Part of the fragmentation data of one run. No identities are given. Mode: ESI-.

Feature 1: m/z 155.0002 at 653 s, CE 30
72.9915 10000; 73.0277 714; 125.9165 478

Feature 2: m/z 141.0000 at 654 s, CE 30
73.5249 8608; 100.6389 8257; 103.3042 9883; 111.6253 10000

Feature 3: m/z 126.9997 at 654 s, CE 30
84.9896 10000; 109.6346 9206

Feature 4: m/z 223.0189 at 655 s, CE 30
99.0050 488; 141.0154 10000; 141.0520 321

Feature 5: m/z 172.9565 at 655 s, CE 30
154.9458 10000; 172.9564 1954

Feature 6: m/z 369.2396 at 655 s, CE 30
135.1215 7349; 202.9891 10000; 218.9472 9707; 296.1751 9043; 338.0345 7534

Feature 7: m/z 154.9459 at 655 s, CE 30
72.9916 2319; 73.0277 183; 94.9783 135; 137.9789 121; 154.9459 10000

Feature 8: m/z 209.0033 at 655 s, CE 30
84.9894 454; 126.9996 10000; 141.0155 2148; 166.9822 394; 191.0558 405

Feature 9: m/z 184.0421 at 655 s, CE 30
71.0643 52; 76.9683 550; 94.9790 357; 119.9857 57; 164.0156 90; 166.0316 1131; 166.0857 76; 182.0268 256; 184.0421 10000

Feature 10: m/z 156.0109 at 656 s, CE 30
78.9718 171; 79.9796 363; 92.0490 5015; 156.0110 10000

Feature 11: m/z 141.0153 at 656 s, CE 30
95.2299 9980; 120.0649 10000

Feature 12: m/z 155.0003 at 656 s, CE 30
72.9543 438; 72.9914 10000; 73.0278 2189; 88.9943 434; 94.9791 541

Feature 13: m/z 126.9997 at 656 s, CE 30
71.9099 9538; 74.1397 10000; 94.7419 8129

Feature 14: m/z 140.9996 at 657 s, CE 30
108.7539 7900; 133.3201 10000; 137.0341 8784

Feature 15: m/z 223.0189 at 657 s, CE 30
99.0047 439; 141.0154 10000; 141.0508 372

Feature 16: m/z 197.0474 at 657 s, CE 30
115.0385 2905; 115.0750 7886; 145.8707 1823; 154.9456 4763; 170.0076 1980; 176.9280 10000; 178.9248 2725; 193.2123 2151

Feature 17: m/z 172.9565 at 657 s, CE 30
154.9458 10000; 172.9565 2018

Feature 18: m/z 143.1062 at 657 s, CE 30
95.0175 1602; 120.0156 1392; 143.1063 10000

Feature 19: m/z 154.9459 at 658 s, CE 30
72.9916 2354; 73.0278 207; 154.9458 10000

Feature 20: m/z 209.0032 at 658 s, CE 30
126.9997 10000; 141.0156 2368; 191.0553 368

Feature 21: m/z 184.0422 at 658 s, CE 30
76.9685 491; 78.9838 62; 94.9791 333; 137.0040 87; 164.0164 63; 166.0316 947; 166.0856 66; 182.0270 143; 184.0421 10000

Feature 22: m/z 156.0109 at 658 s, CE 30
78.9719 176; 79.9797 386; 92.0489 5015; 156.0109 10000

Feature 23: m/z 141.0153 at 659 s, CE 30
103.8028 10000

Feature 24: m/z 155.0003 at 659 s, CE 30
72.9915 10000; 73.0277 2042; 155.0024 500

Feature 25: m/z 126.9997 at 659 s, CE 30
112.2110 10000; 121.3616 9619

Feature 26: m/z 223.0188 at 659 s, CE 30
99.0047 509; 141.0154 10000

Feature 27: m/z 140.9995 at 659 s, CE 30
70.1774 10000; 98.7253 9087; 123.6791 9014

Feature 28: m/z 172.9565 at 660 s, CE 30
154.9458 10000; 172.9564 1964

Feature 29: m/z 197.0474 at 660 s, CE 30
98.9770 1844; 115.0385 3369; 115.0747 7329; 139.0056 2671; 154.9458 7402; 176.9279 10000; 178.9235 3506

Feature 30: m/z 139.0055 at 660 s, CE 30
72.5719 367; 93.0746 394; 94.7944 378; 96.9585 10000; 109.3811 396; 139.0056 3889

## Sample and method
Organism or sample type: Homo sapiens
Acquired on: Thermo Q Exactive Plus Orbitrap
Time: time point 20
Material: jejunum lumen supernatant
Method: CSH, negative mode
Run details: factor: Time point 20
Study: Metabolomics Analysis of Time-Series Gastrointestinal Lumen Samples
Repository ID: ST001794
